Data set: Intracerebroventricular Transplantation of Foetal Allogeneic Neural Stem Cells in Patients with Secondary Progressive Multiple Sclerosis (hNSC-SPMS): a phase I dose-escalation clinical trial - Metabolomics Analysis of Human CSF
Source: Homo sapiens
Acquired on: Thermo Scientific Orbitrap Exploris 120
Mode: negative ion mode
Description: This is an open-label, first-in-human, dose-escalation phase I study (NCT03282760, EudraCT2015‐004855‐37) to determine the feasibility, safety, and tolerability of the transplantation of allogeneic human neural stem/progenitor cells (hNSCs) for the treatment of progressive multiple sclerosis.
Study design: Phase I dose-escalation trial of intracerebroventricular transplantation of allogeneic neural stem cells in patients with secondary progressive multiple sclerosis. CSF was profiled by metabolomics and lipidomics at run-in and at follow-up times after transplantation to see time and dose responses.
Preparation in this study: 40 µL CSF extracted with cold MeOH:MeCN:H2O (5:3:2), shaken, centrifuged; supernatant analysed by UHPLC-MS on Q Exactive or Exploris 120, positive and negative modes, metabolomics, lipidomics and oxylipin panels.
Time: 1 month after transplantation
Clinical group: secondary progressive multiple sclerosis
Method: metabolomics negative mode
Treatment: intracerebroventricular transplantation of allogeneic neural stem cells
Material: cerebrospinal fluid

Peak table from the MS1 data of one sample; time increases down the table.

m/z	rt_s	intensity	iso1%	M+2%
407.1453	134	2.8e5	-	-
279.1965	134	2.6e5	-	-
451.0398	134	2.4e5	-	-
445.0846	134	2.2e5	-	-
284.9743	134	2.0e5	-	-
377.0038	134	1.9e5	-	-
509.2613	134	1.8e5	-	-
521.3864	134	1.6e5	-	-
806.1045	134	1.5e5	-	-
953.1223	134	1.5e5	-	-
329.2883	134	1.4e5	-	-
866.5838	134	1.2e5	-	-
597.3680	134	1.1e5	-	-
806.1960	134	1.0e5	-	-
421.2992	134	9.6e4	-	-
762.1503	134	8.0e4	-	-
411.1696	134	1.4e6	-	-
225.0076	134	1.1e6	-	-
311.2228	134	1.0e6	25	-
240.0229	134	9.9e5	-	-
520.3938	134	8.8e5	-	-
352.2017	134	7.5e5	-	-
895.1545	134	7.2e5	59	38
306.1968	134	6.0e5	21	20
405.2857	134	5.2e5	25	-
656.1596	134	4.9e5	53	-
403.3248	134	4.7e5	26	-
803.1061	134	4.4e5	-	-
743.1393	134	3.9e5	69	-
391.2702	134	3.7e5	-	-
378.2938	134	2.8e5	-	-
451.0228	134	2.5e5	-	-
385.0815	134	2.4e5	-	-
822.1165	134	2.0e5	-	-
450.2969	134	1.9e5	-	-
579.3573	134	1.9e5	-	-
426.1883	134	1.9e5	-	-
671.1719	134	1.8e5	53	-
226.0072	134	1.6e5	-	-
510.3646	134	1.3e5	-	-
343.2491	134	1.1e5	-	-
387.2937	134	1.0e5	-	-
363.1848	134	9.7e4	-	-
811.5325	134	8.9e4	-	-
300.0300	134	6.6e5	-	-
461.1160	134	5.4e5	-	-
428.8737	134	4.6e5	-	-
437.0786	134	3.0e5	-	-
465.3073	134	2.5e5	-	-
269.2122	134	2.2e5	-	-
507.1215	134	2.1e5	46	-
611.4018	134	1.9e5	-	-
841.5790	134	1.9e5	-	-
433.0121	134	1.4e5	-	-
413.1663	134	1.3e5	-	-
455.2678	134	1.1e5	-	-
749.5320	134	9.1e4	-	-
522.1368	134	7.6e4	-	-
207.0510	134	7.6e4	-	-
389.0766	135	1.4e6	19	-
225.1496	135	6.1e5	-	-
427.0501	135	5.3e5	-	-
805.1045	135	3.2e5	-	-
127.0400	135	2.5e5	-	-
670.1754	135	2.5e5	-	-
136.8630	135	1.5e5	-	-
714.5076	135	1.4e5	-	-
731.0662	135	1.2e5	-	-
716.5236	135	1.0e5	-	-
223.7982	135	9.2e4	-	-
449.0606	135	3.7e5	-	-
330.0727	135	3.6e5	-	-
389.0405	135	1.9e5	-	-
511.3589	135	1.7e5	-	-
135.8948	135	2.7e5	-	-
74.9901	135	9.0e5	-	-
840.5759	135	4.7e5	-	-
740.5236	135	4.7e5	-	-
302.9850	135	4.1e5	-	-
173.0252	135	3.8e5	-	-
353.0486	136	1.4e6	-	-
419.0507	136	1.0e6	-	-
788.5445	136	9.6e5	48	-
433.0666	136	9.1e5	-	-
339.1998	136	7.6e5	-	-
301.0411	136	6.3e5	-	-
468.2897	136	5.9e5	-	-
929.1331	136	5.4e5	-	-
136.8630	136	4.4e5	-	-
342.1772	136	3.9e5	-	-
792.5308	136	3.8e5	-	-
722.5135	136	3.8e5	-	-
645.1301	136	3.3e5	-	-
485.0201	136	7.6e5	-	-
243.1967	136	6.3e5	-	-
511.0804	136	5.1e5	-	-
804.1065	136	4.6e5	-	-
826.5600	136	4.1e5	-	-
448.0635	136	4.0e5	-	-
454.2740	136	3.9e5	-	-
225.0076	136	1.0e6	-	-
134.0472	136	1.7e5	-	-
301.0233	137	1.5e6	-	-
477.3438	137	1.1e6	-	-
107.9233	137	2.5e5	-	-
226.9869	137	8.1e5	-	-
345.0320	137	5.4e5	-	-
810.5289	137	2.2e5	-	-
412.1724	137	1.6e5	-	-
393.0700	137	1.4e6	-	-
317.0370	137	1.4e6	-	-
507.0124	137	9.6e5	-	-
479.1081	137	8.4e5	-	-
439.0755	137	7.5e5	-	-
453.0908	137	7.1e5	-	-
503.0690	137	6.1e5	-	-
509.0100	137	4.5e5	-	-
248.0799	137	4.3e5	-	-
477.0926	137	3.5e5	-	-
515.1810	137	2.6e5	-	-
214.8592	137	2.1e5	-	-
838.5608	137	2.0e5	-	-
451.2915	137	1.8e5	-	-
820.5622	137	1.2e5	-	-
581.1040	137	5.2e5	54	-
505.0516	137	5.0e5	-	-
595.1019	137	3.6e5	57	45
953.1226	137	2.4e5	-	-
639.1278	137	2.3e5	-	-
378.2938	137	1.9e5	-	-
701.5127	137	1.7e5	-	-
366.1661	137	1.5e5	-	-
391.2887	137	1.5e5	-	-
160.0377	137	1.0e5	-	-
271.2279	138	7.2e5	-	-
523.0620	138	6.4e5	-	-
243.0356	138	4.4e5	-	-
282.9950	138	3.8e5	-	-
745.1182	138	3.2e5	46	-
301.0057	138	3.2e5	-	-
831.5954	138	2.7e5	-	-
391.0194	138	2.4e5	-	-
593.3730	138	2.3e5	-	-
865.5792	138	2.3e5	-	-
393.1047	138	2.2e5	-	-
311.0629	138	2.1e5	-	-
392.3179	138	1.7e5	-	-
242.0598	138	1.4e5	-	-
352.0509	138	1.3e6	-	-
463.0590	138	9.2e5	39	-
501.0687	138	8.5e5	30	-
357.0138	138	5.1e5	26	-
167.0201	138	4.9e5	-	-
242.0385	138	4.7e5	-	-
78.9189	138	4.6e5	-	-
619.2831	138	4.4e5	-	-
136.8631	138	2.0e5	-	-
180.0336	138	1.7e5	-	-
445.0848	138	1.5e6	34	-
463.0954	138	1.3e6	36	32
509.1008	138	1.0e6	-	-
387.0972	138	9.6e5	-	-
353.0489	138	8.1e5	-	-
526.0909	138	5.5e5	-	-
730.1422	138	4.5e5	74	-
269.0339	138	3.5e5	-	-
379.2162	138	2.3e5	-	-
363.0777	138	1.5e5	-	-
747.5659	138	1.5e5	-	-
299.0503	138	1.1e5	-	-
367.2130	138	1.1e6	17	-
89.0244	138	8.3e5	-	-
593.1224	138	7.8e5	48	-
487.0169	138	3.6e5	-	-
945.1824	138	3.2e5	69	-
300.0804	138	1.8e5	-	-
954.1233	138	1.8e5	-	-
194.9058	138	1.8e5	-	-
512.0387	138	1.6e5	-	-
129.0557	138	1.4e5	-	-
598.1170	138	1.3e5	-	-
956.1505	138	1.2e5	-	-
339.2359	138	1.2e5	-	-
688.1443	139	1.3e6	56	-
595.1196	139	9.1e5	46	-
465.0558	139	2.2e5	-	-
662.0562	139	1.8e5	-	-
255.0880	139	7.5e4	-	-
729.1416	139	6.8e5	-	-
715.1259	139	6.5e5	48	51
943.1846	139	3.5e5	-	-
368.2655	139	2.4e5	-	-
283.0494	139	1.4e5	-	-
855.5946	139	1.1e5	-	-
269.2123	139	6.5e5	18	-
413.0157	139	2.9e5	-	-
214.8593	139	2.5e5	-	-
732.1396	139	1.7e5	-	-
506.0513	139	1.6e5	-	-
579.0706	139	1.5e5	-	-
